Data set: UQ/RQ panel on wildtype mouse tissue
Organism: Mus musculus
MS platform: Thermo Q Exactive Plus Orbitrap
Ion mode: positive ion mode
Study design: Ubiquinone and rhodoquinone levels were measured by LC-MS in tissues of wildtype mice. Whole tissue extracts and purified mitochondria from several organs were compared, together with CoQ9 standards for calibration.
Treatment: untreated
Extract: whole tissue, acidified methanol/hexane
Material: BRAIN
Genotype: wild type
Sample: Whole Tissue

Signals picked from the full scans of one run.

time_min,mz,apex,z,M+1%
5.32,726.454,1.6e4,-,-
5.32,819.616,1.5e4,-,-
5.33,707.133,5.6e4,1,49
5.33,680.662,4.2e4,1,42
5.33,640.677,2.3e4,-,-
5.33,820.620,1.9e4,-,-
5.34,666.697,4.9e4,-,-
5.34,782.670,2.7e4,-,-
5.34,985.277,1.5e4,-,-
5.35,860.741,4.0e4,-,-
5.35,924.764,3.3e4,-,-
5.35,916.814,3.2e4,-,-
5.35,836.685,3.2e4,-,-
5.35,783.673,2.2e4,-,-
5.35,941.778,2.1e4,-,-
5.35,784.668,1.8e4,-,-
5.35,825.684,1.7e4,-,-
5.36,838.671,5.5e4,-,-
5.36,839.673,5.5e4,-,-
5.36,843.714,5.4e4,1,71
5.36,800.668,3.7e4,-,-
5.36,933.690,2.9e4,-,-
5.36,730.565,2.8e4,-,-
5.36,815.696,2.7e4,-,-
5.36,796.660,2.7e4,-,-
5.36,855.767,2.6e4,-,-
5.36,882.645,2.3e4,-,-
5.36,729.558,2.2e4,-,-
5.36,942.788,2.2e4,-,-
5.36,726.467,1.7e4,-,-
5.36,764.534,1.5e4,-,-
5.37,913.741,5.0e4,-,-
5.37,632.545,5.0e4,1,22
5.37,729.415,4.3e4,-,-
5.37,840.696,4.2e4,-,-
5.37,907.664,4.2e4,-,-
5.37,940.787,3.6e4,-,-
5.37,788.500,2.9e4,-,-
5.37,915.771,2.7e4,-,-
5.37,761.584,2.4e4,-,-
